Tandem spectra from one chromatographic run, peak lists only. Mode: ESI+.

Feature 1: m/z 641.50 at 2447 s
641.51/100
639.54/34
639.41/49
627.55/43
626.80/33
626.59/54
575.53/35
280.26/31
250.25/38
142.06/38

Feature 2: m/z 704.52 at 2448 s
704.52/44
702.56/31
702.51/28
498.96/23
367.24/34
339.28/33
253.16/22
187.11/23
184.07/100
166.17/21

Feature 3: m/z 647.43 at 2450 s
647.54/35
647.43/100
645.60/35
645.52/36
645.49/30
643.60/29
344.99/37
309.18/31
283.18/32
265.28/29

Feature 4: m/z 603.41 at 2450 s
603.57/38
603.40/100
601.49/35
601.40/34
600.87/33
599.87/40
535.32/33
523.30/38
184.07/44
165.09/35

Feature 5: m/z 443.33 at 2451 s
443.39/12
443.33/100
441.33/13
440.79/13
409.24/12
351.75/12
311.29/12
273.95/13
132.56/12
63.89/14

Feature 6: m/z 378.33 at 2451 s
378.33/100
376.32/20
376.25/18
372.79/21
361.24/17
339.47/21
293.68/20
175.14/20
135.09/17
119.08/17

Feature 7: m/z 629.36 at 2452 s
629.36/100
625.92/40
616.83/36
593.37/50
570.34/38
569.34/58
467.29/44
452.31/39
349.22/41
239.11/39

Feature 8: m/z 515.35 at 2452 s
515.35/100
513.33/42
512.32/32
482.31/32
473.32/31
455.34/29
408.30/35
226.95/29
217.11/39
148.06/35

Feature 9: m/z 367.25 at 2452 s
367.36/13
367.24/100
367.17/17
365.32/15
365.27/25
361.60/18
300.21/12
299.19/30
247.08/15
230.00/12

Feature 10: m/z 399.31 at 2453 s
399.36/22
399.31/100
399.21/18
380.34/22
379.32/21
364.00/19
340.38/20
326.75/18
176.14/20
173.02/22

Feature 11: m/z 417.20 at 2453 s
417.39/12
417.23/11
415.27/12
414.27/13
350.22/37
349.21/100
187.71/11
147.09/12
147.00/15
143.08/13

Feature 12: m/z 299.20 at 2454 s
299.20/100
299.15/17
297.18/14
295.16/17
254.29/15
254.28/14
215.21/14
178.98/15
152.49/15
130.76/14

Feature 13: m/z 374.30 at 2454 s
374.30/100
332.95/23
286.97/21
281.90/22
277.21/17
247.05/18
161.64/21
145.11/33
131.05/20
109.10/18

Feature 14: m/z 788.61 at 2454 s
788.62/26
788.52/15
786.50/18
784.52/15
647.53/21
378.34/17
276.50/15
184.07/100
159.12/16
125.00/16

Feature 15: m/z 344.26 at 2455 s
344.26/100
328.26/37
299.21/27
299.18/49
296.27/34
281.22/32
264.27/29
240.27/63
189.06/28
131.49/34

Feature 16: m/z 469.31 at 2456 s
469.39/68
469.32/100
467.79/55
467.29/51
466.82/49
466.52/43
312.34/55
284.26/53
154.05/49
116.05/45

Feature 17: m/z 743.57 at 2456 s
743.58/95
741.59/45
740.54/40
709.47/55
708.96/89
708.46/100
684.49/47
598.50/45
561.51/47
560.49/66

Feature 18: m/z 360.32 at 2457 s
360.37/36
360.33/100
360.23/16
360.06/14
358.61/21
354.88/13
349.64/14
321.07/13
308.48/13
267.13/14

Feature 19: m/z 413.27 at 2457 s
413.32/62
413.28/100
411.44/22
377.31/19
349.21/24
331.41/26
330.06/24
302.13/23
300.28/26
297.54/26

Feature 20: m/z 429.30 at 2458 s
429.30/100
429.16/21
427.32/39
427.29/50
427.25/19
363.28/23
245.13/20
226.97/20
189.16/27
150.01/20

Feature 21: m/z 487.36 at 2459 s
487.36/100
487.29/21
487.17/13
485.18/14
484.47/15
466.98/14
453.30/15
443.26/12
261.14/16
106.53/17

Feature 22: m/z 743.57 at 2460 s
743.72/44
743.57/98
740.51/50
709.96/46
709.46/85
708.98/99
708.45/100
605.55/60
311.27/47
136.12/48

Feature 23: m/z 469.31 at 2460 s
469.39/45
469.31/100
467.81/40
467.29/45
404.28/41
403.29/40
388.26/44
247.93/40
177.12/47
107.08/41

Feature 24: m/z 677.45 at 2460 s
677.57/66
677.45/100
677.37/30
675.45/32
643.38/31
642.42/34
398.28/40
184.07/56
125.00/39
100.07/31

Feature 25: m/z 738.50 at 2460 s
738.50/100
736.49/83
735.48/96
708.96/69
708.46/89
669.55/54
667.54/96
598.49/62
597.48/62
311.26/69

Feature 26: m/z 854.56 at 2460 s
852.65/59
851.68/80
851.54/48
850.68/100
823.61/46
818.49/46
669.48/55
402.07/58
184.07/83
141.08/52

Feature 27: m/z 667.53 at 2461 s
667.53/100
665.91/19
665.50/43
665.46/38
664.60/21
664.48/29
664.43/17
598.27/18
407.56/16
312.29/16

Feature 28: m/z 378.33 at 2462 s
378.34/100
378.29/6
376.32/5
376.23/15
375.32/6
309.20/5
177.29/6
171.12/6
156.15/5
153.05/6

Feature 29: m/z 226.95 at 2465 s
227.15/85
225.13/36
212.13/36
200.14/40
198.12/51
197.10/37
160.19/54
158.96/100
150.94/50
90.97/46

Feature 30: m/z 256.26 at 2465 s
256.26/100
245.82/9
219.20/8
192.00/8
179.02/7
172.17/11
159.98/11
122.39/8
121.13/10
109.09/14

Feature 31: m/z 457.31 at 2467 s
457.37/18
457.31/100
457.16/24
457.12/19
455.23/19
455.19/19
455.10/18
388.35/21
291.16/19
248.76/18

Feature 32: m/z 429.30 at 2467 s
429.35/76
429.31/95
427.30/100
427.25/48
359.24/40
279.19/40
233.12/41
226.95/53
158.96/62
82.19/40

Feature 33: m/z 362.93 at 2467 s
363.28/24
361.32/35
360.32/28
295.21/24
259.03/22
226.96/100
207.00/22
160.97/21
158.96/67
70.65/23

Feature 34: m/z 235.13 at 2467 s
235.22/29
235.13/100
235.07/26
221.12/25
212.01/23
183.05/43
137.12/45
111.08/41
67.32/38
61.10/25

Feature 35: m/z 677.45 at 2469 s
677.53/36
677.45/100
675.60/35
675.49/36
675.46/48
674.91/36
634.51/34
386.36/36
276.98/36
268.50/49

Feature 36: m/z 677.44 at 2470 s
677.60/33
677.45/94
675.47/100
675.30/32
673.42/35
643.44/35
573.50/49
476.35/34
410.18/35
184.07/75

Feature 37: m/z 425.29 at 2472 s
425.36/23
425.29/100
423.22/28
408.39/21
377.16/21
361.22/21
359.22/21
219.22/30
150.05/21
71.44/22

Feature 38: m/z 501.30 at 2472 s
501.43/7
501.34/100
501.30/51
499.37/5
499.36/6
456.34/5
301.21/5
226.96/8
170.97/5
126.07/5

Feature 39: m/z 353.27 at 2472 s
353.27/100
335.30/18
262.29/15
165.16/15
155.11/18
151.04/15
124.94/18
114.09/18
103.02/15
51.59/15

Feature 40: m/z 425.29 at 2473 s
425.35/55
425.28/100
423.34/34
406.53/33
393.79/33
254.87/33
234.36/31
175.15/31
152.70/48
146.11/43

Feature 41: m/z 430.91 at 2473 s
431.24/21
429.39/27
429.31/47
429.25/23
362.91/24
334.95/22
227.95/23
226.95/100
184.89/25
158.96/44

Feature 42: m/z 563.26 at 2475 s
563.39/19
563.27/100
561.47/29
561.39/39
560.38/24
549.53/19
548.54/68
399.30/19
264.27/41
226.95/18

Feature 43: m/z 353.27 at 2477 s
353.27/100
351.23/8
338.37/10
338.34/18
336.31/9
230.62/8
191.60/10
178.10/8
161.13/9
47.13/8

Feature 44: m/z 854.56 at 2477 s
854.55/100
852.55/72
851.58/48
850.56/52
850.51/48
811.53/40
672.51/39
670.39/40
501.30/45
184.07/71

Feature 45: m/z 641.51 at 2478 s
641.51/100
641.41/54
639.51/67
639.40/56
535.33/38
446.19/40
435.19/38
368.89/46
299.20/56
111.11/39

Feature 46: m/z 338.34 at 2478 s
338.35/100
338.24/35
338.21/42
322.32/33
321.32/60
191.18/33
177.15/37
149.13/35
129.09/37
84.22/36

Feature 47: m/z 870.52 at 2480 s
870.52/100
868.47/47
867.57/78
867.50/65
866.81/41
866.52/45
619.46/60
501.29/42
226.95/50
184.08/42

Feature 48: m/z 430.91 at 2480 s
429.37/27
429.32/73
428.31/29
375.04/38
362.93/36
355.14/26
311.29/27
226.95/100
210.10/30
186.96/25

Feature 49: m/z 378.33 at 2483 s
378.63/19
378.34/100
378.24/26
376.32/31
313.16/20
258.59/19
226.24/26
205.62/19
173.13/20
122.09/27

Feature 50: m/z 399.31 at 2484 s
399.31/100
399.21/31
399.17/12
397.32/13
397.22/12
359.30/12
308.59/14
283.33/17
265.96/15
264.27/12

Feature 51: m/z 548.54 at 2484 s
548.83/59
548.35/60
546.36/100
545.36/73
530.06/44
511.31/49
497.98/52
351.86/47
264.27/48
143.09/45

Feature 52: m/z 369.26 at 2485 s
369.26/100
369.15/19
367.24/19
319.30/20
235.13/21
162.13/22
157.16/19
149.13/23
145.84/23
93.13/21

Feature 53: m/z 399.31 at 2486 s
399.31/100
379.32/13
355.32/13
325.85/13
189.16/16
184.11/14
184.08/14
149.13/15
135.65/14
101.06/14

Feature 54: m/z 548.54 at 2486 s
546.52/66
546.47/87
546.36/81
546.28/55
545.36/100
543.40/64
531.55/62
512.32/71
511.81/71
496.53/61

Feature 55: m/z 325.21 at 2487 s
325.21/100
325.15/24
323.12/11
281.22/14
267.79/11
240.16/10
233.61/10
197.09/11
83.71/15
80.22/10

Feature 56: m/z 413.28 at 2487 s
413.33/42
413.28/100
413.18/22
349.21/20
347.25/18
346.17/19
322.32/19
249.10/19
153.05/30
94.53/22

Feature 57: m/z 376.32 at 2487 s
376.32/100
376.19/76
363.34/43
359.51/45
333.53/41
242.92/48
239.13/44
214.16/45
199.12/48
126.14/41

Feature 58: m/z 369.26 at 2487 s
369.43/36
369.38/34
369.27/100
336.33/32
280.05/26
233.03/32
223.05/30
213.18/30
160.98/30
112.11/27

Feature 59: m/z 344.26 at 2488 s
344.26/100
344.12/24
327.24/28
298.25/24
278.04/25
240.27/46
224.01/24
170.67/31
145.03/26
72.16/24

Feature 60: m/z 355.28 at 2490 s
355.28/100
353.27/37
338.33/23
265.27/13
259.04/13
253.16/14
235.21/29
187.35/17
103.14/15
90.48/15

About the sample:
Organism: Mus musculus
Acquired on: maXis
Material: intestine
Title: Autism MIA mouse model 20140808
